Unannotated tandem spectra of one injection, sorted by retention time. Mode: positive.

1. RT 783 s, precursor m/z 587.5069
| m/z | rel. int. |
|---|---|
| 527.453 | 999 |
| 473.402 | 963 |
| 137.053 | 954 |
| 585.530 | 927 |
| 449.324 | 819 |
| 209.079 | 747 |
| 273.148 | 747 |
| 585.444 | 729 |
| 359.294 | 720 |
| 414.080 | 720 |

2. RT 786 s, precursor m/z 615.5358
| m/z | rel. int. |
|---|---|
| 355.088 | 999 |
| 356.065 | 780 |
| 559.518 | 727 |
| 253.105 | 694 |
| 271.173 | 673 |
| 168.050 | 636 |
| 240.096 | 604 |
| 287.007 | 604 |
| 613.517 | 588 |
| 281.051 | 577 |

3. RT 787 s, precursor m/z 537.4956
| m/z | rel. int. |
|---|---|
| 282.278 | 999 |
| 281.290 | 167 |
| 283.280 | 142 |
| 299.301 | 98 |
| 461.267 | 85 |
| 462.271 | 75 |
| 123.044 | 72 |
| 163.115 | 68 |
| 336.230 | 63 |
| 195.102 | 63 |

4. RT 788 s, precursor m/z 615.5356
| m/z | rel. int. |
|---|---|
| 559.511 | 999 |
| 301.065 | 628 |
| 356.062 | 617 |
| 240.098 | 548 |
| 222.082 | 528 |
| 286.999 | 501 |
| 358.069 | 498 |
| 421.001 | 486 |
| 101.095 | 475 |
| 357.059 | 425 |

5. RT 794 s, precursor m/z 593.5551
| m/z | rel. int. |
|---|---|
| 310.307 | 999 |
| 311.311 | 360 |
| 327.340 | 261 |
| 328.337 | 186 |
| 309.326 | 98 |
| 289.291 | 79 |
| 387.238 | 57 |
| 246.092 | 56 |
| 159.072 | 54 |
| 367.181 | 50 |

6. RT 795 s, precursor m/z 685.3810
| m/z | rel. int. |
|---|---|
| 123.038 | 999 |
| 327.009 | 728 |
| 147.084 | 704 |
| 682.259 | 628 |
| 683.283 | 628 |
| 343.219 | 622 |
| 381.173 | 622 |
| 360.027 | 616 |
| 225.045 | 597 |
| 166.064 | 590 |

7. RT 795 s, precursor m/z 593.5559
| m/z | rel. int. |
|---|---|
| 310.311 | 999 |
| 327.337 | 263 |
| 309.325 | 224 |
| 311.314 | 200 |
| 328.338 | 109 |
| 282.281 | 64 |
| 163.073 | 52 |
| 123.039 | 51 |
| 477.248 | 51 |
| 245.226 | 50 |

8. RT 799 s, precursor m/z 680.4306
| m/z | rel. int. |
|---|---|
| 551.324 | 999 |
| 495.267 | 977 |
| 607.391 | 524 |
| 663.452 | 320 |
| 552.328 | 300 |
| 608.399 | 267 |
| 439.199 | 254 |
| 496.269 | 213 |
| 664.456 | 120 |
| 227.203 | 114 |

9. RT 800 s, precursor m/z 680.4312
| m/z | rel. int. |
|---|---|
| 551.327 | 999 |
| 607.390 | 789 |
| 495.265 | 715 |
| 663.454 | 460 |
| 608.397 | 346 |
| 496.266 | 284 |
| 552.337 | 234 |
| 439.199 | 232 |
| 664.453 | 169 |
| 440.211 | 104 |

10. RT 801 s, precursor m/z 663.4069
| m/z | rel. int. |
|---|---|
| 495.265 | 999 |
| 551.326 | 480 |
| 607.388 | 278 |
| 439.204 | 270 |
| 496.266 | 145 |
| 552.333 | 140 |
| 553.327 | 132 |
| 608.400 | 113 |
| 193.084 | 102 |
| 383.143 | 97 |

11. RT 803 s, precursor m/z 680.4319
| m/z | rel. int. |
|---|---|
| 551.329 | 999 |
| 495.265 | 855 |
| 607.387 | 686 |
| 663.449 | 390 |
| 608.392 | 346 |
| 552.332 | 329 |
| 496.271 | 300 |
| 439.203 | 254 |
| 664.453 | 184 |
| 609.395 | 68 |

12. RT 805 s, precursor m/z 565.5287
| m/z | rel. int. |
|---|---|
| 282.278 | 999 |
| 310.311 | 941 |
| 299.305 | 252 |
| 309.325 | 235 |
| 311.320 | 235 |
| 327.334 | 210 |
| 283.285 | 169 |
| 251.089 | 100 |
| 281.290 | 88 |
| 473.434 | 78 |

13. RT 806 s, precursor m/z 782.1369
| m/z | rel. int. |
|---|---|
| 357.068 | 999 |
| 356.069 | 586 |
| 355.070 | 549 |
| 361.026 | 429 |
| 301.058 | 382 |
| 299.060 | 350 |
| 300.064 | 332 |
| 373.095 | 313 |
| 223.060 | 296 |
| 362.029 | 227 |

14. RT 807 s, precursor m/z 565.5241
| m/z | rel. int. |
|---|---|
| 282.280 | 999 |
| 310.307 | 853 |
| 281.295 | 279 |
| 311.313 | 207 |
| 309.331 | 142 |
| 327.339 | 131 |
| 283.287 | 123 |
| 300.308 | 103 |
| 299.303 | 81 |
| 563.369 | 78 |

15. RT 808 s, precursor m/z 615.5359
| m/z | rel. int. |
|---|---|
| 613.554 | 999 |
| 487.405 | 549 |
| 357.070 | 493 |
| 355.071 | 490 |
| 239.094 | 453 |
| 381.187 | 430 |
| 262.148 | 427 |
| 420.990 | 400 |
| 255.113 | 381 |
| 119.089 | 354 |

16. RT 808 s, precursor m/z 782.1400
| m/z | rel. int. |
|---|---|
| 357.066 | 999 |
| 299.058 | 583 |
| 355.069 | 465 |
| 300.058 | 440 |
| 356.068 | 430 |
| 301.057 | 423 |
| 223.061 | 371 |
| 358.073 | 348 |
| 359.032 | 295 |
| 167.054 | 268 |

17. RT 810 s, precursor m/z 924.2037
| m/z | rel. int. |
|---|---|
| 355.070 | 999 |
| 239.094 | 541 |
| 299.058 | 536 |
| 167.055 | 389 |
| 285.006 | 371 |
| 371.099 | 369 |
| 359.030 | 352 |
| 429.082 | 342 |
| 356.070 | 330 |
| 415.037 | 292 |

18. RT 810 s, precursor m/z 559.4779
| m/z | rel. int. |
|---|---|
| 201.132 | 999 |
| 557.506 | 804 |
| 501.403 | 774 |
| 436.975 | 744 |
| 181.084 | 706 |
| 269.139 | 684 |
| 373.218 | 684 |
| 500.994 | 684 |
| 503.325 | 631 |
| 517.282 | 631 |

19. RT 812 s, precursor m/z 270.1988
| m/z | rel. int. |
|---|---|
| 225.158 | 999 |
| 168.101 | 289 |
| 207.149 | 240 |
| 226.142 | 202 |
| 140.107 | 84 |
| 167.117 | 74 |
| 98.065 | 52 |
| 112.075 | 47 |
| 169.093 | 45 |
| 139.119 | 42 |

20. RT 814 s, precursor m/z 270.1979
| m/z | rel. int. |
|---|---|
| 225.160 | 999 |
| 168.100 | 410 |
| 140.108 | 218 |
| 226.155 | 178 |
| 207.147 | 170 |
| 167.118 | 90 |
| 224.126 | 71 |
| 169.103 | 71 |
| 169.083 | 63 |
| 98.063 | 57 |

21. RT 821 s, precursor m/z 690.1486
| m/z | rel. int. |
|---|---|
| 361.027 | 999 |
| 360.029 | 600 |
| 357.068 | 510 |
| 362.027 | 503 |
| 359.029 | 476 |
| 431.089 | 464 |
| 239.094 | 454 |
| 432.088 | 408 |
| 167.057 | 368 |
| 225.041 | 337 |

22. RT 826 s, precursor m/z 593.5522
| m/z | rel. int. |
|---|---|
| 310.309 | 999 |
| 327.338 | 304 |
| 309.327 | 274 |
| 311.315 | 156 |
| 312.318 | 109 |
| 195.099 | 58 |
| 125.101 | 49 |
| 503.176 | 47 |
| 310.213 | 42 |
| 329.342 | 38 |

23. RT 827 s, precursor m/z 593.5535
| m/z | rel. int. |
|---|---|
| 310.310 | 999 |
| 309.324 | 281 |
| 327.334 | 202 |
| 311.310 | 153 |
| 328.342 | 39 |
| 535.417 | 30 |
| 513.377 | 29 |
| 591.188 | 29 |
| 239.087 | 28 |
| 249.178 | 27 |

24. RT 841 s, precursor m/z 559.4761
| m/z | rel. int. |
|---|---|
| 557.478 | 999 |
| 158.968 | 861 |
| 131.013 | 718 |
| 251.033 | 557 |
| 270.990 | 552 |
| 271.022 | 520 |
| 204.107 | 488 |
| 289.080 | 465 |
| 132.995 | 446 |
| 471.423 | 446 |

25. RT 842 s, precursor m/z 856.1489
| m/z | rel. int. |
|---|---|
| 355.068 | 999 |
| 357.066 | 811 |
| 358.068 | 763 |
| 299.061 | 573 |
| 359.028 | 518 |
| 372.100 | 484 |
| 286.010 | 462 |
| 356.071 | 399 |
| 223.065 | 391 |
| 430.098 | 384 |

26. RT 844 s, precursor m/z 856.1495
| m/z | rel. int. |
|---|---|
| 355.071 | 999 |
| 356.070 | 786 |
| 285.005 | 618 |
| 301.057 | 604 |
| 357.080 | 590 |
| 299.057 | 566 |
| 374.108 | 551 |
| 360.024 | 544 |
| 361.019 | 530 |
| 430.089 | 514 |

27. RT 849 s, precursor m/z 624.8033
| m/z | rel. int. |
|---|---|
| 622.029 | 999 |
| 226.951 | 433 |
| 216.922 | 355 |
| 623.029 | 180 |
| 158.964 | 170 |
| 540.007 | 136 |
| 218.918 | 108 |
| 352.892 | 52 |
| 329.958 | 48 |
| 148.933 | 41 |

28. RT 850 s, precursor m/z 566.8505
| m/z | rel. int. |
|---|---|
| 226.951 | 999 |
| 158.963 | 474 |
| 282.278 | 204 |
| 310.312 | 108 |
| 227.954 | 65 |
| 299.304 | 58 |
| 311.316 | 53 |
| 281.293 | 43 |
| 309.320 | 38 |
| 283.285 | 38 |

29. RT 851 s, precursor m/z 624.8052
| m/z | rel. int. |
|---|---|
| 622.029 | 999 |
| 226.951 | 452 |
| 216.923 | 275 |
| 623.033 | 162 |
| 158.963 | 157 |
| 218.918 | 81 |
| 540.004 | 69 |
| 477.992 | 52 |
| 352.894 | 43 |
| 393.970 | 39 |

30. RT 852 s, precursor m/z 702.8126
| m/z | rel. int. |
|---|---|
| 226.951 | 999 |
| 362.924 | 150 |
| 158.962 | 150 |
| 430.913 | 79 |
| 294.936 | 39 |
| 227.951 | 35 |
| 228.956 | 23 |

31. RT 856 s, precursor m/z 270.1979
| m/z | rel. int. |
|---|---|
| 225.159 | 999 |
| 168.101 | 310 |
| 140.104 | 206 |
| 167.118 | 152 |
| 226.156 | 145 |
| 207.149 | 141 |
| 98.061 | 132 |
| 126.094 | 61 |
| 189.112 | 60 |
| 141.106 | 52 |

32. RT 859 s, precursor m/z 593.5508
| m/z | rel. int. |
|---|---|
| 310.312 | 999 |
| 327.335 | 321 |
| 311.312 | 266 |
| 328.340 | 150 |
| 309.325 | 121 |
| 196.868 | 117 |
| 591.417 | 92 |
| 175.034 | 90 |
| 161.050 | 84 |
| 143.083 | 80 |

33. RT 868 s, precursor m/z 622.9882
| m/z | rel. int. |
|---|---|
| 540.006 | 999 |
| 477.988 | 453 |
| 393.970 | 322 |
| 558.016 | 316 |
| 475.992 | 271 |
| 455.986 | 271 |
| 413.978 | 189 |
| 541.005 | 162 |
| 331.953 | 152 |
| 351.957 | 140 |

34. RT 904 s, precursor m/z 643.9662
| m/z | rel. int. |
|---|---|
| 602.017 | 999 |
| 289.824 | 733 |
| 287.951 | 714 |
| 622.040 | 639 |
| 538.832 | 607 |
| 442.888 | 575 |
| 516.114 | 518 |
| 562.003 | 506 |
| 489.969 | 487 |
| 599.785 | 487 |

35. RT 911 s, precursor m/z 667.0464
| m/z | rel. int. |
|---|---|
| 622.028 | 999 |
| 623.032 | 162 |
| 540.016 | 103 |
| 549.230 | 53 |
| 149.044 | 45 |
| 428.904 | 41 |
| 553.882 | 40 |
| 206.970 | 39 |
| 560.016 | 38 |
| 558.019 | 37 |

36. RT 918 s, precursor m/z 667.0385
| m/z | rel. int. |
|---|---|
| 622.032 | 999 |
| 623.028 | 172 |
| 540.010 | 108 |
| 531.710 | 34 |
| 285.058 | 32 |
| 614.117 | 32 |
| 624.044 | 32 |
| 558.017 | 29 |
| 475.995 | 29 |
| 437.045 | 27 |

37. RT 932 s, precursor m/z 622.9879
| m/z | rel. int. |
|---|---|
| 540.004 | 999 |
| 477.990 | 388 |
| 558.017 | 344 |
| 393.969 | 276 |
| 475.991 | 263 |
| 455.987 | 188 |
| 413.976 | 147 |
| 415.972 | 129 |
| 331.955 | 121 |
| 541.007 | 110 |

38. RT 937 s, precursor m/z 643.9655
| m/z | rel. int. |
|---|---|
| 602.026 | 999 |
| 582.017 | 621 |
| 398.445 | 419 |
| 407.755 | 389 |
| 639.990 | 377 |
| 341.989 | 358 |
| 487.030 | 343 |
| 596.706 | 343 |
| 318.820 | 332 |
| 344.875 | 332 |

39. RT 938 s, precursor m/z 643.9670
| m/z | rel. int. |
|---|---|
| 602.026 | 999 |
| 539.997 | 599 |
| 508.934 | 525 |
| 498.092 | 474 |
| 561.699 | 455 |
| 373.857 | 451 |
| 585.697 | 423 |
| 475.816 | 414 |
| 202.975 | 404 |
| 622.009 | 404 |

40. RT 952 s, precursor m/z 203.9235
| m/z | rel. int. |
|---|---|
| 185.927 | 999 |
| 186.938 | 371 |
| 149.906 | 332 |
| 171.027 | 284 |
| 186.054 | 280 |
| 168.915 | 215 |
| 148.966 | 195 |
| 146.104 | 178 |
| 180.924 | 176 |
| 123.085 | 174 |

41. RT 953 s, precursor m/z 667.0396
| m/z | rel. int. |
|---|---|
| 622.028 | 999 |
| 623.039 | 118 |
| 540.007 | 106 |
| 558.018 | 58 |
| 622.155 | 28 |
| 477.991 | 26 |
| 292.932 | 24 |
| 393.968 | 23 |
| 341.874 | 23 |
| 220.933 | 21 |

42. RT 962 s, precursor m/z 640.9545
| m/z | rel. int. |
|---|---|
| 602.027 | 999 |
| 594.226 | 286 |
| 532.112 | 273 |
| 427.785 | 252 |
| 528.893 | 250 |
| 535.605 | 250 |
| 478.972 | 245 |
| 511.863 | 213 |
| 391.088 | 205 |
| 393.963 | 198 |

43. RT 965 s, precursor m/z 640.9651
| m/z | rel. int. |
|---|---|
| 602.023 | 999 |
| 591.866 | 209 |
| 480.931 | 187 |
| 158.058 | 174 |
| 517.936 | 172 |
| 437.823 | 161 |
| 490.808 | 155 |
| 309.958 | 148 |
| 525.780 | 148 |
| 435.984 | 146 |

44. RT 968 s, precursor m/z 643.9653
| m/z | rel. int. |
|---|---|
| 602.022 | 999 |
| 540.022 | 459 |
| 491.367 | 379 |
| 622.811 | 375 |
| 467.860 | 366 |
| 555.724 | 361 |
| 226.021 | 348 |
| 363.794 | 343 |
| 287.962 | 321 |
| 328.988 | 321 |

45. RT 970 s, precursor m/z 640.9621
| m/z | rel. int. |
|---|---|
| 602.022 | 999 |
| 276.982 | 258 |
| 504.349 | 218 |
| 372.980 | 212 |
| 436.299 | 192 |
| 582.017 | 176 |
| 540.000 | 170 |
| 485.798 | 154 |
| 387.810 | 150 |
| 556.116 | 144 |

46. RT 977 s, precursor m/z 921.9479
| m/z | rel. int. |
|---|---|
| 622.035 | 999 |
| 299.163 | 462 |
| 509.796 | 449 |
| 586.416 | 412 |
| 699.148 | 384 |
| 108.042 | 356 |
| 280.086 | 333 |
| 208.097 | 314 |
| 789.471 | 314 |
| 811.572 | 314 |

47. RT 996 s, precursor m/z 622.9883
| m/z | rel. int. |
|---|---|
| 540.006 | 999 |
| 477.989 | 396 |
| 558.017 | 358 |
| 475.992 | 278 |
| 393.970 | 237 |
| 455.988 | 229 |
| 415.972 | 149 |
| 541.008 | 143 |
| 331.952 | 137 |
| 413.977 | 127 |

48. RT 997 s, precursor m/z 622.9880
| m/z | rel. int. |
|---|---|
| 540.005 | 999 |
| 477.989 | 356 |
| 558.016 | 293 |
| 393.970 | 207 |
| 475.994 | 200 |
| 455.987 | 197 |
| 413.977 | 157 |
| 415.972 | 151 |
| 331.953 | 108 |
| 541.009 | 103 |

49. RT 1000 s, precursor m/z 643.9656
| m/z | rel. int. |
|---|---|
| 602.023 | 999 |
| 105.032 | 274 |
| 518.020 | 250 |
| 576.809 | 247 |
| 425.303 | 235 |
| 587.039 | 222 |
| 331.950 | 213 |
| 432.797 | 210 |

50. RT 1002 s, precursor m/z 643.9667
| m/z | rel. int. |
|---|---|
| 602.018 | 999 |
| 601.967 | 886 |
| 540.008 | 837 |
| 327.982 | 668 |
| 279.987 | 584 |
| 558.948 | 549 |
| 443.131 | 528 |
| 557.851 | 528 |
| 550.989 | 507 |
| 189.964 | 471 |

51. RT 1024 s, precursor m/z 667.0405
| m/z | rel. int. |
|---|---|
| 622.029 | 999 |
| 623.034 | 162 |
| 540.009 | 122 |
| 477.989 | 45 |
| 624.039 | 26 |

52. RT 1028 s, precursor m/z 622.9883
| m/z | rel. int. |
|---|---|
| 540.006 | 999 |
| 477.988 | 351 |
| 558.017 | 323 |
| 393.970 | 250 |
| 475.993 | 214 |
| 455.988 | 212 |
| 331.954 | 144 |
| 413.977 | 143 |
| 415.972 | 129 |
| 541.007 | 113 |

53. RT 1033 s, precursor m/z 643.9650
| m/z | rel. int. |
|---|---|
| 602.020 | 999 |
| 245.133 | 296 |
| 396.864 | 296 |
| 167.936 | 292 |
| 476.703 | 292 |
| 446.162 | 285 |
| 584.771 | 263 |
| 467.895 | 255 |
| 603.022 | 244 |

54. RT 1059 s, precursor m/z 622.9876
| m/z | rel. int. |
|---|---|
| 540.006 | 999 |
| 477.990 | 394 |
| 558.017 | 364 |
| 393.970 | 256 |
| 475.993 | 256 |
| 455.985 | 239 |
| 413.976 | 158 |
| 415.972 | 153 |
| 541.008 | 116 |
| 331.953 | 115 |

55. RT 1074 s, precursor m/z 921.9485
| m/z | rel. int. |
|---|---|
| 677.957 | 999 |
| 644.021 | 989 |
| 790.001 | 844 |
| 810.656 | 824 |
| 602.022 | 746 |
| 741.124 | 718 |
| 802.023 | 718 |
| 651.609 | 708 |
| 788.752 | 698 |
| 789.966 | 679 |

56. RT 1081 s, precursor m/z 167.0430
| m/z | rel. int. |
|---|---|
| 151.023 | 999 |
| 133.014 | 605 |
| 152.023 | 290 |
| 149.042 | 153 |
| 115.002 | 140 |
| 143.002 | 111 |
| 103.055 | 103 |
| 135.016 | 98 |
| 134.018 | 91 |
| 132.966 | 83 |

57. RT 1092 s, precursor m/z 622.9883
| m/z | rel. int. |
|---|---|
| 540.006 | 999 |
| 477.989 | 454 |
| 558.014 | 305 |
| 393.970 | 268 |
| 475.993 | 244 |
| 455.987 | 215 |
| 413.976 | 152 |
| 415.972 | 144 |
| 541.008 | 130 |
| 351.959 | 110 |

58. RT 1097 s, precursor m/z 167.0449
| m/z | rel. int. |
|---|---|
| 151.023 | 999 |
| 152.030 | 338 |
| 115.005 | 229 |
| 123.079 | 143 |
| 121.102 | 140 |
| 120.082 | 138 |
| 156.995 | 123 |
| 116.969 | 110 |

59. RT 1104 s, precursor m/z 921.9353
| m/z | rel. int. |
|---|---|
| 801.133 | 999 |
| 160.951 | 987 |
| 204.920 | 987 |
| 189.041 | 964 |
| 132.989 | 953 |
| 398.942 | 929 |
| 629.185 | 929 |
| 367.153 | 918 |
| 229.062 | 895 |
| 399.250 | 895 |

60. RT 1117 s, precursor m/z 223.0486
| m/z | rel. int. |
|---|---|
| 102.950 | 999 |
| 207.031 | 936 |
| 210.012 | 410 |
| 159.042 | 376 |
| 152.071 | 364 |
| 165.051 | 364 |
| 156.981 | 309 |
| 165.027 | 284 |

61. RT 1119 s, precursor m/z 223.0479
| m/z | rel. int. |
|---|---|
| 165.021 | 999 |
| 207.029 | 856 |
| 187.964 | 712 |
| 144.093 | 618 |
| 194.123 | 596 |
| 198.979 | 458 |
| 107.064 | 453 |
| 149.043 | 430 |
| 221.136 | 392 |
| 211.016 | 381 |

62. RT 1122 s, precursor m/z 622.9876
| m/z | rel. int. |
|---|---|
| 540.005 | 999 |
| 477.990 | 404 |
| 558.015 | 314 |
| 393.970 | 244 |
| 475.995 | 228 |
| 455.987 | 168 |
| 413.977 | 154 |
| 541.009 | 153 |
| 415.969 | 139 |
| 331.953 | 113 |

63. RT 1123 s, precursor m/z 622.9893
| m/z | rel. int. |
|---|---|
| 540.006 | 999 |
| 477.989 | 387 |
| 558.017 | 308 |
| 475.993 | 260 |
| 393.970 | 207 |
| 455.988 | 177 |
| 415.972 | 177 |
| 413.977 | 172 |
| 351.960 | 129 |
| 331.952 | 118 |

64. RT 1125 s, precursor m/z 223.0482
| m/z | rel. int. |
|---|---|
| 190.999 | 999 |
| 207.036 | 938 |
| 209.014 | 718 |
| 114.950 | 353 |
| 194.993 | 321 |
| 133.019 | 292 |
| 183.958 | 235 |
| 197.184 | 235 |
| 187.097 | 232 |
| 132.965 | 226 |

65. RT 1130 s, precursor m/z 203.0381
| m/z | rel. int. |
|---|---|
| 186.049 | 999 |
| 185.042 | 601 |
| 109.008 | 172 |
| 187.052 | 143 |
| 152.064 | 103 |
| 153.065 | 94 |
| 111.010 | 92 |
| 187.024 | 70 |
| 184.031 | 67 |
| 146.079 | 66 |

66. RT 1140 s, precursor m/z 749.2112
| m/z | rel. int. |
|---|---|
| 659.269 | 999 |
| 510.817 | 572 |
| 108.054 | 515 |
| 703.254 | 469 |
| 118.084 | 427 |
| 262.072 | 378 |
| 169.043 | 374 |
| 235.131 | 374 |
| 474.998 | 370 |
| 331.202 | 366 |

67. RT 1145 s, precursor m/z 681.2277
| m/z | rel. int. |
|---|---|
| 591.278 | 999 |
| 636.274 | 241 |
| 635.267 | 198 |
| 319.232 | 184 |
| 181.003 | 177 |
| 545.269 | 167 |
| 102.092 | 165 |
| 496.264 | 155 |
| 235.100 | 143 |
| 195.135 | 141 |

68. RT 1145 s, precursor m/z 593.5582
| m/z | rel. int. |
|---|---|
| 310.310 | 999 |
| 311.313 | 296 |
| 309.326 | 187 |
| 327.333 | 160 |
| 131.037 | 129 |
| 419.035 | 73 |
| 361.156 | 69 |
| 115.012 | 64 |
| 259.033 | 64 |
| 341.147 | 64 |

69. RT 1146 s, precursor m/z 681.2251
| m/z | rel. int. |
|---|---|
| 591.277 | 999 |
| 679.457 | 296 |
| 97.070 | 243 |
| 211.092 | 199 |
| 546.265 | 197 |
| 111.077 | 194 |
| 511.159 | 187 |
| 233.022 | 180 |
| 545.275 | 170 |
| 125.057 | 165 |

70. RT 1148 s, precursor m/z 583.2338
| m/z | rel. int. |
|---|---|
| 205.080 | 999 |
| 558.009 | 879 |
| 210.059 | 734 |
| 151.146 | 716 |
| 300.322 | 650 |
| 345.765 | 626 |
| 211.095 | 614 |
| 319.152 | 602 |
| 327.332 | 596 |
| 268.316 | 584 |

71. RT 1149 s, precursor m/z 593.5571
| m/z | rel. int. |
|---|---|
| 310.309 | 999 |
| 327.334 | 209 |
| 311.319 | 168 |
| 309.321 | 152 |
| 308.297 | 57 |
| 131.033 | 54 |
| 309.244 | 51 |
| 179.065 | 48 |
| 321.243 | 46 |
| 479.212 | 46 |

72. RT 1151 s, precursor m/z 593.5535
| m/z | rel. int. |
|---|---|
| 310.309 | 999 |
| 327.336 | 301 |
| 311.307 | 195 |
| 309.322 | 165 |
| 312.314 | 74 |
| 281.134 | 67 |
| 328.332 | 47 |
| 327.137 | 43 |
| 163.069 | 39 |
| 590.573 | 39 |

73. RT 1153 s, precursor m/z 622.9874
| m/z | rel. int. |
|---|---|
| 540.005 | 999 |
| 477.989 | 452 |
| 558.015 | 366 |
| 455.986 | 237 |
| 475.992 | 223 |
| 393.969 | 210 |
| 415.973 | 155 |
| 413.975 | 149 |
| 541.011 | 142 |
| 331.952 | 134 |

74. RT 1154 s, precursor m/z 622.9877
| m/z | rel. int. |
|---|---|
| 540.004 | 999 |
| 477.988 | 350 |
| 558.017 | 346 |
| 475.994 | 227 |
| 393.969 | 226 |
| 455.986 | 200 |
| 541.005 | 152 |
| 331.951 | 151 |
| 413.978 | 120 |
| 415.972 | 108 |

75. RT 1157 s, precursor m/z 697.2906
| m/z | rel. int. |
|---|---|
| 189.050 | 999 |
| 386.232 | 717 |
| 325.030 | 710 |
| 343.199 | 682 |
| 419.209 | 668 |
| 369.190 | 627 |
| 214.173 | 620 |
| 152.148 | 613 |
| 307.151 | 613 |
| 357.230 | 606 |

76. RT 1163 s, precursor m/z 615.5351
| m/z | rel. int. |
|---|---|
| 613.574 | 999 |
| 551.077 | 893 |
| 193.078 | 836 |
| 329.209 | 804 |
| 198.858 | 796 |
| 209.091 | 796 |
| 498.432 | 755 |
| 123.078 | 739 |
| 557.988 | 731 |
| 303.253 | 707 |

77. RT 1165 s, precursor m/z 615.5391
| m/z | rel. int. |
|---|---|
| 237.109 | 999 |
| 273.222 | 933 |
| 343.065 | 918 |
| 307.150 | 837 |
| 125.060 | 808 |
| 442.246 | 793 |
| 205.128 | 742 |
| 149.091 | 734 |
| 251.035 | 668 |
| 429.028 | 668 |

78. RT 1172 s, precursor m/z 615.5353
| m/z | rel. int. |
|---|---|
| 319.221 | 999 |
| 110.068 | 662 |
| 613.372 | 641 |
| 337.187 | 597 |
| 518.369 | 597 |
| 440.205 | 592 |
| 226.046 | 586 |
| 261.112 | 581 |
| 277.178 | 565 |
| 295.148 | 565 |

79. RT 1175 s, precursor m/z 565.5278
| m/z | rel. int. |
|---|---|
| 282.279 | 999 |
| 310.310 | 739 |
| 327.337 | 266 |
| 283.279 | 233 |
| 299.305 | 227 |
| 311.316 | 210 |
| 309.327 | 162 |
| 281.293 | 137 |
| 300.305 | 113 |
| 328.344 | 81 |

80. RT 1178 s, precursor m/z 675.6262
| m/z | rel. int. |
|---|---|
| 338.340 | 999 |
| 321.313 | 341 |
| 339.347 | 228 |
| 303.308 | 180 |
| 135.115 | 121 |
| 322.321 | 114 |
| 240.232 | 72 |
| 142.119 | 70 |
| 128.106 | 68 |
| 198.181 | 68 |

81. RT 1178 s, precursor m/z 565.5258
| m/z | rel. int. |
|---|---|
| 310.310 | 999 |
| 282.279 | 939 |
| 299.304 | 287 |
| 327.338 | 269 |
| 311.308 | 225 |
| 283.280 | 161 |
| 281.294 | 152 |
| 309.326 | 134 |
| 229.055 | 100 |
| 360.313 | 54 |

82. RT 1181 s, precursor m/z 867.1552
| m/z | rel. int. |
|---|---|
| 554.007 | 999 |
| 103.074 | 294 |
| 555.007 | 279 |
| 117.092 | 161 |
| 123.040 | 107 |
| 333.128 | 107 |
| 115.077 | 89 |
| 471.326 | 83 |
| 349.185 | 80 |
| 261.182 | 79 |

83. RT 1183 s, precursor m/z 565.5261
| m/z | rel. int. |
|---|---|
| 310.310 | 999 |
| 282.279 | 881 |
| 327.336 | 146 |
| 309.325 | 146 |
| 283.285 | 132 |
| 311.317 | 112 |
| 299.301 | 100 |
| 281.295 | 88 |
| 300.306 | 61 |
| 477.208 | 52 |

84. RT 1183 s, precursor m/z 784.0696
| m/z | rel. int. |
|---|---|
| 286.161 | 999 |
| 173.095 | 691 |
| 229.106 | 631 |
| 193.079 | 611 |
| 170.116 | 606 |
| 325.161 | 602 |
| 259.119 | 567 |
| 233.231 | 562 |
| 781.631 | 552 |
| 158.056 | 522 |

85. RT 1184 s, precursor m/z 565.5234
| m/z | rel. int. |
|---|---|
| 282.280 | 999 |
| 310.310 | 667 |
| 311.314 | 225 |
| 283.283 | 189 |
| 327.335 | 178 |
| 309.324 | 177 |
| 281.296 | 113 |
| 299.305 | 110 |
| 328.344 | 87 |
| 229.050 | 78 |

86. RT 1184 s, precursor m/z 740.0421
| m/z | rel. int. |
|---|---|
| 242.138 | 999 |
| 185.077 | 556 |
| 737.475 | 301 |
| 236.091 | 273 |
| 738.531 | 269 |
| 198.869 | 266 |
| 692.540 | 264 |
| 123.045 | 261 |
| 737.517 | 252 |
| 153.129 | 240 |

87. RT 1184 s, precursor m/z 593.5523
| m/z | rel. int. |
|---|---|
| 310.310 | 999 |
| 327.336 | 290 |
| 309.324 | 175 |
| 311.313 | 147 |
| 328.338 | 94 |
| 591.411 | 60 |
| 507.284 | 43 |
| 591.490 | 36 |
| 193.080 | 34 |
| 307.145 | 34 |

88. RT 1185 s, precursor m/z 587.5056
| m/z | rel. int. |
|---|---|
| 295.114 | 999 |
| 261.133 | 878 |
| 291.243 | 871 |
| 319.221 | 863 |
| 558.029 | 792 |
| 149.056 | 735 |
| 303.227 | 699 |
| 394.259 | 692 |
| 490.113 | 635 |
| 397.194 | 628 |

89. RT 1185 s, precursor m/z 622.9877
| m/z | rel. int. |
|---|---|
| 540.006 | 999 |
| 477.988 | 572 |
| 558.016 | 282 |
| 393.972 | 272 |
| 475.993 | 244 |
| 541.007 | 178 |
| 455.986 | 173 |
| 413.972 | 164 |
| 351.957 | 145 |
| 415.976 | 143 |

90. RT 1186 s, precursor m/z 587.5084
| m/z | rel. int. |
|---|---|
| 558.014 | 999 |
| 585.541 | 605 |
| 249.115 | 526 |
| 585.454 | 526 |
| 186.968 | 511 |
| 216.108 | 488 |
| 197.076 | 451 |
| 224.094 | 451 |
| 189.164 | 446 |
| 290.078 | 441 |

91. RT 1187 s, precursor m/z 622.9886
| m/z | rel. int. |
|---|---|
| 540.006 | 999 |
| 477.992 | 443 |
| 393.972 | 297 |
| 558.016 | 284 |
| 475.993 | 257 |
| 455.987 | 222 |
| 541.007 | 152 |
| 415.973 | 140 |
| 331.957 | 129 |
| 413.974 | 119 |

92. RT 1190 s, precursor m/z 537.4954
| m/z | rel. int. |
|---|---|
| 282.279 | 999 |
| 283.283 | 277 |
| 299.310 | 205 |
| 283.032 | 195 |
| 281.294 | 140 |
| 285.051 | 122 |
| 254.248 | 103 |
| 237.106 | 76 |
| 193.083 | 72 |
| 262.844 | 64 |

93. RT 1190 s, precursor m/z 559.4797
| m/z | rel. int. |
|---|---|
| 171.120 | 999 |
| 123.044 | 873 |
| 291.185 | 753 |
| 325.170 | 746 |
| 123.080 | 732 |
| 111.082 | 713 |
| 196.863 | 706 |
| 123.112 | 673 |
| 111.121 | 659 |
| 227.068 | 646 |

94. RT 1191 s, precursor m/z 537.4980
| m/z | rel. int. |
|---|---|
| 282.279 | 999 |
| 281.294 | 194 |
| 285.044 | 141 |
| 299.305 | 116 |
| 283.283 | 114 |
| 283.038 | 111 |
| 132.986 | 58 |
| 286.044 | 57 |
| 309.325 | 55 |
| 123.068 | 55 |

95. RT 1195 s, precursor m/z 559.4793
| m/z | rel. int. |
|---|---|
| 161.018 | 999 |
| 157.046 | 953 |
| 245.113 | 916 |
| 311.143 | 879 |
| 499.170 | 842 |
| 299.022 | 833 |
| 135.119 | 805 |
| 345.220 | 805 |
| 443.147 | 805 |
| 179.176 | 786 |

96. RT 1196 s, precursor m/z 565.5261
| m/z | rel. int. |
|---|---|
| 282.277 | 999 |
| 310.310 | 919 |
| 327.332 | 178 |
| 311.313 | 172 |
| 299.303 | 135 |
| 281.296 | 133 |
| 309.322 | 108 |
| 283.284 | 100 |
| 300.311 | 62 |
| 328.338 | 38 |

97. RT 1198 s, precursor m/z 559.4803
| m/z | rel. int. |
|---|---|
| 123.041 | 999 |
| 557.486 | 999 |
| 139.101 | 983 |
| 284.018 | 863 |
| 235.043 | 775 |
| 209.136 | 743 |
| 281.176 | 735 |
| 440.872 | 727 |
| 257.241 | 711 |
| 557.442 | 687 |

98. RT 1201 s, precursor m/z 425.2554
| m/z | rel. int. |
|---|---|
| 298.165 | 999 |
| 382.238 | 546 |
| 382.282 | 467 |
| 237.108 | 380 |
| 381.285 | 380 |
| 378.235 | 353 |
| 175.035 | 350 |
| 315.121 | 342 |
| 379.243 | 312 |
| 423.209 | 296 |

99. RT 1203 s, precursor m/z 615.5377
| m/z | rel. int. |
|---|---|
| 195.101 | 999 |
| 612.894 | 727 |
| 237.109 | 664 |
| 559.501 | 658 |
| 109.103 | 636 |
| 216.923 | 619 |
| 346.017 | 608 |
| 427.208 | 590 |
| 357.149 | 573 |
| 300.306 | 539 |

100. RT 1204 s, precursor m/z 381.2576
| m/z | rel. int. |
|---|---|
| 336.227 | 999 |
| 291.168 | 758 |
| 234.110 | 742 |
| 180.102 | 314 |
| 236.125 | 297 |
| 293.178 | 228 |
| 178.115 | 192 |
| 279.172 | 192 |
| 208.095 | 187 |
| 112.076 | 181 |

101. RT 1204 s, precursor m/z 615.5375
| m/z | rel. int. |
|---|---|
| 216.923 | 999 |
| 218.926 | 905 |
| 559.517 | 885 |
| 138.062 | 801 |
| 358.071 | 677 |
| 133.035 | 643 |
| 355.066 | 608 |
| 195.121 | 583 |
| 160.038 | 544 |
| 282.270 | 534 |

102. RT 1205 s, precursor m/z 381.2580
| m/z | rel. int. |
|---|---|
| 291.171 | 999 |
| 336.226 | 736 |
| 180.102 | 371 |
| 234.109 | 311 |
| 337.227 | 301 |
| 206.117 | 297 |
| 279.172 | 205 |
| 280.176 | 144 |
| 313.008 | 139 |
| 176.060 | 137 |

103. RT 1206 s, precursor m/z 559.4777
| m/z | rel. int. |
|---|---|
| 216.922 | 999 |
| 237.113 | 521 |
| 251.024 | 349 |
| 337.157 | 349 |
| 515.393 | 339 |
| 170.965 | 336 |
| 253.021 | 333 |
| 226.950 | 327 |
| 291.048 | 327 |
| 269.131 | 308 |

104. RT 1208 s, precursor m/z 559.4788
| m/z | rel. int. |
|---|---|
| 216.922 | 999 |
| 226.951 | 903 |
| 158.965 | 565 |
| 218.925 | 332 |
| 377.241 | 226 |
| 315.144 | 199 |
| 251.030 | 194 |
| 203.116 | 189 |
| 287.126 | 182 |
| 249.143 | 164 |

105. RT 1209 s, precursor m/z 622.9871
| m/z | rel. int. |
|---|---|
| 540.005 | 999 |
| 477.987 | 491 |
| 393.965 | 351 |
| 226.952 | 349 |
| 558.015 | 273 |
| 455.989 | 230 |
| 216.925 | 211 |
| 415.977 | 180 |
| 351.958 | 175 |
| 619.437 | 153 |

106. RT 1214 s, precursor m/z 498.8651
| m/z | rel. int. |
|---|---|
| 158.963 | 999 |
| 226.951 | 971 |
| 451.279 | 110 |
| 452.258 | 106 |
| 265.140 | 61 |
| 244.010 | 54 |
| 159.971 | 53 |
| 255.075 | 51 |
| 123.078 | 49 |
| 251.035 | 48 |

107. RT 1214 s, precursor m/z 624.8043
| m/z | rel. int. |
|---|---|
| 622.028 | 999 |
| 226.950 | 207 |
| 623.033 | 175 |
| 540.004 | 158 |
| 216.922 | 138 |
| 158.963 | 120 |
| 218.920 | 34 |
| 558.023 | 34 |
| 331.953 | 32 |
| 393.967 | 29 |

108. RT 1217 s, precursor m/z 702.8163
| m/z | rel. int. |
|---|---|
| 226.950 | 999 |
| 158.963 | 242 |
| 362.925 | 114 |
| 430.911 | 78 |
| 227.954 | 45 |
| 698.996 | 26 |
| 377.239 | 23 |

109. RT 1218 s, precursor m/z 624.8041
| m/z | rel. int. |
|---|---|
| 622.030 | 999 |
| 226.951 | 338 |
| 216.923 | 204 |
| 623.032 | 181 |
| 158.963 | 162 |
| 540.004 | 64 |
| 227.953 | 54 |
| 477.986 | 51 |
| 393.972 | 47 |
| 218.920 | 33 |

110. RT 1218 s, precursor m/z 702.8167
| m/z | rel. int. |
|---|---|
| 226.950 | 999 |
| 158.964 | 222 |
| 362.927 | 165 |
| 430.909 | 62 |
| 294.942 | 49 |
| 227.956 | 29 |

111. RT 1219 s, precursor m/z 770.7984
| m/z | rel. int. |
|---|---|
| 226.951 | 999 |
| 362.927 | 246 |
| 158.963 | 236 |
| 430.912 | 154 |
| 294.938 | 71 |
| 498.902 | 54 |
| 227.954 | 30 |
| 216.923 | 26 |
| 200.954 | 23 |
| 387.001 | 21 |

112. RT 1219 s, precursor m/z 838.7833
| m/z | rel. int. |
|---|---|
| 226.951 | 999 |
| 430.913 | 457 |
| 362.925 | 368 |
| 294.939 | 149 |
| 498.899 | 69 |
| 158.962 | 59 |
| 377.243 | 42 |
| 227.951 | 32 |

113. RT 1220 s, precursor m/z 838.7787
| m/z | rel. int. |
|---|---|
| 226.951 | 999 |
| 362.924 | 369 |
| 430.911 | 298 |
| 294.938 | 127 |
| 158.966 | 90 |
| 498.900 | 60 |
| 227.954 | 48 |
| 354.888 | 32 |
| 363.927 | 29 |
| 251.031 | 26 |

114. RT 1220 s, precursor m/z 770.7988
| m/z | rel. int. |
|---|---|
| 226.950 | 999 |
| 362.925 | 221 |
| 158.964 | 152 |
| 430.910 | 71 |
| 294.944 | 60 |
| 227.952 | 26 |
| 228.957 | 21 |
| 566.897 | 20 |

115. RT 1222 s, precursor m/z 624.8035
| m/z | rel. int. |
|---|---|
| 622.030 | 999 |
| 226.951 | 174 |
| 623.032 | 171 |
| 216.923 | 149 |
| 540.003 | 101 |
| 158.964 | 52 |
| 355.067 | 45 |
| 218.922 | 35 |
| 558.017 | 33 |
| 352.891 | 29 |

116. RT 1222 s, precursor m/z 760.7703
| m/z | rel. int. |
|---|---|
| 226.950 | 999 |
| 216.922 | 593 |
| 352.899 | 348 |
| 420.882 | 295 |
| 158.961 | 185 |
| 362.926 | 117 |
| 284.907 | 103 |
| 430.919 | 103 |
| 218.919 | 86 |
| 294.944 | 74 |

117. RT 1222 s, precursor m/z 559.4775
| m/z | rel. int. |
|---|---|
| 226.951 | 999 |
| 216.920 | 871 |
| 158.964 | 635 |
| 218.918 | 369 |
| 123.052 | 122 |
| 352.892 | 120 |
| 139.084 | 115 |
| 251.022 | 107 |
| 227.960 | 104 |
| 175.036 | 100 |

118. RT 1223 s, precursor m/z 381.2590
| m/z | rel. int. |
|---|---|
| 336.228 | 999 |
| 291.168 | 985 |
| 234.109 | 488 |
| 225.158 | 238 |
| 178.085 | 208 |
| 236.127 | 165 |
| 180.102 | 160 |
| 126.091 | 157 |
| 337.226 | 148 |
| 292.176 | 143 |

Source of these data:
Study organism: Colostethus panamansis
Mass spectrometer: maXis
Study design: Bacterial isolates cultured from the skin of Panamanian rocket frogs were extracted and profiled by LC-MS/MS to map metabolites onto a 3D frog model. Isolates come from dorsal and ventral body regions of four frogs. Controls include an R2A medium blank and pure compounds.
Run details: setting: dorsal skin; extract: ethyl acetate; medium: R2A broth
Dataset: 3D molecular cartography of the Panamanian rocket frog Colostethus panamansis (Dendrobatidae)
